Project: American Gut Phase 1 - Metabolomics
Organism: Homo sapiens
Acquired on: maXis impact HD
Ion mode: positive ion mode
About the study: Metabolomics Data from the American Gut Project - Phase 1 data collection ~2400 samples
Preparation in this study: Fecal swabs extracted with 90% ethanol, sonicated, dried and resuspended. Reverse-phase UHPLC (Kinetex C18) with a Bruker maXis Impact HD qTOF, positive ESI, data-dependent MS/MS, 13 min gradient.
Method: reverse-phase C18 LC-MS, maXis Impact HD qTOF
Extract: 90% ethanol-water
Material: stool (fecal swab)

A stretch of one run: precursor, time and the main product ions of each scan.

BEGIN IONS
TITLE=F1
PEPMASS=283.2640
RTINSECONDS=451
283.265 100
195.178 13
242.285 13
123.116 9
167.085 8
155.178 8
109.099 6
242.246 6
121.097 6
99.045 5
END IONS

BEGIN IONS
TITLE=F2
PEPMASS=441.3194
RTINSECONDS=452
441.319 100
439.236 6
352.207 6
405.337 5
85.029 5
186.907 5
111.025 4
204.137 4
338.330 4
113.095 4
END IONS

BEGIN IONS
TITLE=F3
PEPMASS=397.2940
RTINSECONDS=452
397.293 100
159.150 11
163.074 7
268.078 7
137.060 6
159.078 6
280.204 6
321.275 5
349.254 5
189.114 5
END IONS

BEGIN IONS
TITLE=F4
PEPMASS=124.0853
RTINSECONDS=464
124.086 100
95.051 10
80.048 5
END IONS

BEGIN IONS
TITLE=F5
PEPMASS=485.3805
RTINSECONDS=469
485.381 100
133.085 10
313.273 7
86.098 5
422.278 5
483.294 5
160.122 4
293.076 4
129.054 4
131.086 4
END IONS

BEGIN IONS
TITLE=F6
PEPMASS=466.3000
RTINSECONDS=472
466.303 100
297.279 33
405.298 28
299.060 20
127.025 19
171.211 16
115.059 15
81.071 15
403.326 15
117.090 15
END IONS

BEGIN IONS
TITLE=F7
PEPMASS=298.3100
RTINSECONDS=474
298.312 100
256.265 68
257.263 9
123.118 4
238.255 4
84.085 3
189.164 3
102.091 3
239.274 3
116.108 3
END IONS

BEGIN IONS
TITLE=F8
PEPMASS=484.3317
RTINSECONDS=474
311.295 100
312.298 22
133.090 20
89.057 19
313.280 18
239.997 18
283.153 16
463.373 15
215.133 14
152.109 14
END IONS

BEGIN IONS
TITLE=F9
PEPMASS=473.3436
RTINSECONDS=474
311.294 100
471.331 59
133.085 58
312.302 27
89.056 15
267.267 11
164.158 10
175.148 10
236.162 9
85.100 8
END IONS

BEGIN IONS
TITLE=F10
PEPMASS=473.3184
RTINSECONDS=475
473.312 100
311.294 65
312.302 25
471.346 23
471.301 20
133.086 13
411.343 12
149.094 10
290.292 10
237.135 9
END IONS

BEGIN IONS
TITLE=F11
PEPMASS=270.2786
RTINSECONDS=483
270.282 100
111.117 12
173.006 9
97.101 8
172.972 5
127.148 5
END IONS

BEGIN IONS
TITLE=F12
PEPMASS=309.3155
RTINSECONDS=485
309.318 100
270.279 13
123.021 8
151.148 7
165.168 7
164.871 6
204.887 6
249.879 6
123.122 5
END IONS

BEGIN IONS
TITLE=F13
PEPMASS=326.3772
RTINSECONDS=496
326.380 100
186.224 10
187.225 5
229.144 5
124.899 3
98.982 3
185.212 3
324.328 2
123.120 2
286.803 2
END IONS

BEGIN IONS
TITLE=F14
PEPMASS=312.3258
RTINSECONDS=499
312.322 100
310.314 11
86.057 9
222.102 9
182.075 8
85.101 7
271.282 7
270.234 6
270.285 6
226.218 6
END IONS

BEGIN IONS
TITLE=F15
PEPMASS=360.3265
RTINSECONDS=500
360.329 100
358.369 13
352.774 12
204.109 11
358.273 10
234.144 10
121.104 9
138.100 9
176.110 9
208.206 9
END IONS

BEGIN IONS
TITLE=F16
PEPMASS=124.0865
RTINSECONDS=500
124.088 100
83.060 10
END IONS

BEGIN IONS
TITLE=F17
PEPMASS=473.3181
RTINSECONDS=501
361.195 100
473.321 58
305.131 43
249.067 32
417.255 25
362.199 23
471.327 21
306.136 15
418.263 10
250.071 9
END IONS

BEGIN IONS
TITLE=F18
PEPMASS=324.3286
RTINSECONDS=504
284.294 100
324.328 30
186.225 16
184.195 14
127.114 14
85.098 11
171.136 10
239.088 10
285.287 9
239.201 8
END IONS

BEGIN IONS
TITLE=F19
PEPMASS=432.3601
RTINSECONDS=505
432.363 100
191.108 100
98.985 62
164.086 19
153.053 16
165.089 16
151.075 15
195.001 14
166.095 12
189.091 12
END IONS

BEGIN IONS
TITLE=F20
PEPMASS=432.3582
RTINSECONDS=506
432.360 100
191.108 88
164.082 41
98.983 28
165.087 15
325.309 15
189.087 12
414.350 11
192.108 11
152.084 10
END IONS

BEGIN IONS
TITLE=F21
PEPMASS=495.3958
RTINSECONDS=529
98.984 100
435.362 30
457.339 19
267.172 17
116.993 9
241.179 7
436.368 7
435.211 5
353.954 5
436.400 5
END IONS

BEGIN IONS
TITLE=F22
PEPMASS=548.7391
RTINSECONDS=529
117.090 100
175.131 60
204.158 34
115.076 29
233.178 27
137.111 27
176.138 20
234.180 15
146.114 14
99.081 13
END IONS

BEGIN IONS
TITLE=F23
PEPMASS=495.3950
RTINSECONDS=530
98.984 100
267.174 40
435.362 18
457.335 15
116.993 12
229.048 9
317.330 6
140.037 4
195.073 4
493.217 4
END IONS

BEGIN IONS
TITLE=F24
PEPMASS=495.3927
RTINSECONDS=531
98.984 100
267.174 19
435.362 17
116.993 10
493.545 9
242.292 7
457.339 7
171.015 4
421.366 4
195.142 4
END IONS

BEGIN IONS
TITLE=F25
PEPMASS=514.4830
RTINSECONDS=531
496.475 100
514.486 94
98.985 56
497.476 23
435.361 18
272.262 17
478.469 15
242.251 15
97.098 10
498.484 10
END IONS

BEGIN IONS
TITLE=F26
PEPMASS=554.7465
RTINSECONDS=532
117.090 100
233.177 52
186.123 50
175.131 27
81.031 27
390.249 22
137.109 18
118.087 17
124.088 17
115.074 16
END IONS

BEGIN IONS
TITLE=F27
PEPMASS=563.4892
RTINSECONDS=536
282.279 100
310.314 79
561.320 66
311.316 33
117.093 28
309.327 18
283.280 17
561.404 16
198.223 12
328.341 12
END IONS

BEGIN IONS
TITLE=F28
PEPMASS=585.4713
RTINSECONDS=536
585.471 100
558.018 12
582.379 9
583.920 8
331.957 8
583.869 8
117.090 8
189.135 8
582.875 7
157.104 7
END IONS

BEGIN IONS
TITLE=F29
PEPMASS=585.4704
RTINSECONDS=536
585.469 100
558.018 20
583.455 8
475.991 7
582.363 7
455.977 6
554.374 6
582.528 5
186.121 5
247.832 5
END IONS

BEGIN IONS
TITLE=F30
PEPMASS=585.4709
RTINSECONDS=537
585.472 100
558.015 13
215.144 12
583.467 11
124.122 9
565.419 8
286.216 7
245.936 6
400.249 6
476.003 5
END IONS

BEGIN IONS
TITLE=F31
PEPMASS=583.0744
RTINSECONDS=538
117.092 100
558.017 37
215.147 33
99.083 30
81.032 27
280.266 20
581.426 19
244.157 18
308.293 18
227.072 17
END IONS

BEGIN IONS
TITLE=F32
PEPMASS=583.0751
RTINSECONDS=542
117.090 100
186.122 75
558.013 67
273.187 53
581.547 52
175.129 47
580.533 36
157.122 35
487.327 34
244.165 33
END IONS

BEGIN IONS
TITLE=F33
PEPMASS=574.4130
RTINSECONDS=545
117.090 100
233.174 64
186.126 44
175.131 32
334.243 32
572.032 30
571.430 20
244.172 19
166.127 19
343.968 19
END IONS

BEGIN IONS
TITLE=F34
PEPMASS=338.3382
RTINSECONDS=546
338.343 100
321.320 18
268.302 17
336.304 15
153.129 13
289.729 12
194.198 10
150.056 10
297.304 9
322.329 9
END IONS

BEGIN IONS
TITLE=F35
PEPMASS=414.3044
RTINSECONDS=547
414.301 100
211.150 16
339.278 14
412.366 14
95.087 11
115.964 11
169.101 9
245.180 9
107.082 9
150.138 9
END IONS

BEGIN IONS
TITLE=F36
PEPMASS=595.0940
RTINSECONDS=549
117.092 100
310.313 53
175.132 52
244.169 42
186.124 38
81.031 35
233.180 27
291.216 24
593.476 19
99.076 17
END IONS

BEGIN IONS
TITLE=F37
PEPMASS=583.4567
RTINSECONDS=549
583.457 100
558.022 9
581.445 6
175.139 4
115.076 4
282.281 4
389.247 4
244.923 4
323.312 4
580.364 4
END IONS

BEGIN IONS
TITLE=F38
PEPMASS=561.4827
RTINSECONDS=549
310.310 100
282.280 96
299.306 32
559.386 32
281.298 18
124.086 17
367.358 12
327.338 8
311.318 7
309.325 7
END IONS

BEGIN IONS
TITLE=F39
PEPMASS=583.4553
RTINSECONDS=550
583.454 100
117.091 7
558.017 6
581.425 3
200.130 3
580.544 2
81.071 2
563.505 2
349.255 2
245.935 2
END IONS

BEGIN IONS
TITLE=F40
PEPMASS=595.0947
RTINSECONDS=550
117.090 100
310.313 66
233.172 37
87.046 31
244.167 27
186.124 26
215.136 20
309.322 19
327.334 18
255.159 18
END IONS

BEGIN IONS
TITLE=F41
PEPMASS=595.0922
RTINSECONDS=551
117.090 100
175.134 59
310.315 30
244.166 28
233.174 27
186.125 21
215.144 18
273.192 18
81.030 18
118.093 16
END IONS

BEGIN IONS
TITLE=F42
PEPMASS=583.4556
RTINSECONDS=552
583.455 100
175.132 19
558.016 18
581.424 17
581.449 17
157.125 7
581.918 6
158.114 5
204.153 5
282.278 5
END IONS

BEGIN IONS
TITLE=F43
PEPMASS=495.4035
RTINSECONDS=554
98.984 100
495.403 27
267.171 14
435.374 14
187.035 13
436.364 11
453.339 9
85.101 8
493.233 8
116.996 7
END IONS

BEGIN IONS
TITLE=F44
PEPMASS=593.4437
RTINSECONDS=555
117.091 100
175.130 65
273.190 33
81.029 26
233.177 25
310.310 19
215.148 18
204.159 15
99.078 14
186.127 13
END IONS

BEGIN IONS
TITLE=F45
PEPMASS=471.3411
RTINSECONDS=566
471.339 100
104.989 6
316.316 5
468.530 5
427.385 5
266.190 4
179.176 4
219.134 4
180.103 4
203.141 4
END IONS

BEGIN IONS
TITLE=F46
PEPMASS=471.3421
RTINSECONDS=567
104.992 100
456.352 61
241.197 46
236.244 43
325.104 43
144.093 41
183.082 41
468.265 39
88.044 36
423.364 35
END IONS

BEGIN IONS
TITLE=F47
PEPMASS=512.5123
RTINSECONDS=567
512.510 100
494.487 90
270.282 66
283.170 38
242.247 28
284.186 22
135.999 21
213.142 21
495.498 20
228.231 19
END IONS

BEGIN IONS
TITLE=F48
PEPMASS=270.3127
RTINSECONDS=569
270.315 100
224.179 9
192.186 8
167.088 7
109.101 7
85.097 7
232.080 5
212.070 5
148.085 5
END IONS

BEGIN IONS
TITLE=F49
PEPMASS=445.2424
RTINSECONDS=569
445.241 100
443.331 12
179.112 8
164.085 8
165.058 7
429.391 7
139.068 7
149.044 7
165.098 6
428.370 6
END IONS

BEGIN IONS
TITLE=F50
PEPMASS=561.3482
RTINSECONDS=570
559.381 100
282.281 54
310.316 53
124.086 42
515.320 27
559.517 23
559.319 15
299.310 14
516.334 14
309.322 13
END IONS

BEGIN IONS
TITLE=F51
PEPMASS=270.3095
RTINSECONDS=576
268.198 100
208.032 94
213.114 81
209.155 75
254.251 75
END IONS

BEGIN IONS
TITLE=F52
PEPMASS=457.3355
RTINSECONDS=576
455.337 100
351.179 93
417.382 93
157.000 75
93.073 68
171.159 63
398.383 63
365.286 52
454.340 52
415.216 45
END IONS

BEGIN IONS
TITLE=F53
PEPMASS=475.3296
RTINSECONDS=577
98.984 100
473.307 17
435.358 14
473.343 12
239.239 8
267.167 8
472.340 8
400.358 6
341.274 5
473.268 5
END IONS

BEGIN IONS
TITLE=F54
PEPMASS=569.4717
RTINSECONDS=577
569.478 100
552.533 39
553.542 31
284.294 27
566.573 21
282.277 20
266.285 16
534.528 16
300.288 13
111.077 11
END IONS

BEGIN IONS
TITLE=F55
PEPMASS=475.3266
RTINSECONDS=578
98.984 100
472.334 34
313.274 28
473.323 18
116.994 18
475.330 15
137.134 10
473.367 8
435.321 7
435.360 7
END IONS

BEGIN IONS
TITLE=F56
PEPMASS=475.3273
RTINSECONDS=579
98.984 100
267.173 15
435.370 15
116.995 14
85.028 11
473.281 11
473.333 11
472.323 7
91.037 5
211.158 5
END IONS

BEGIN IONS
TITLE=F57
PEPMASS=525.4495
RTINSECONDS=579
525.447 100
284.298 35
508.512 35
266.287 27
135.121 18
508.480 15
252.264 13
302.300 10
285.292 10
523.576 9
END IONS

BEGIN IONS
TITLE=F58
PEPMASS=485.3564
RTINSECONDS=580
485.359 100
119.007 17
482.402 17
483.360 12
483.799 9
333.157 7
483.106 7
165.096 7
235.094 7
425.336 7
END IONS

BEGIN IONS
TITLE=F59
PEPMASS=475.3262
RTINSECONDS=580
98.985 100
473.315 31
435.358 28
473.274 17
472.332 15
116.997 13
239.239 11
313.278 9
473.441 9
123.115 8
END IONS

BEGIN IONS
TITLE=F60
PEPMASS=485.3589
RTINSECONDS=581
485.360 100
119.009 17
104.991 14
483.357 10
482.418 8
119.082 7
133.075 7
109.063 6
329.213 6
144.104 6
END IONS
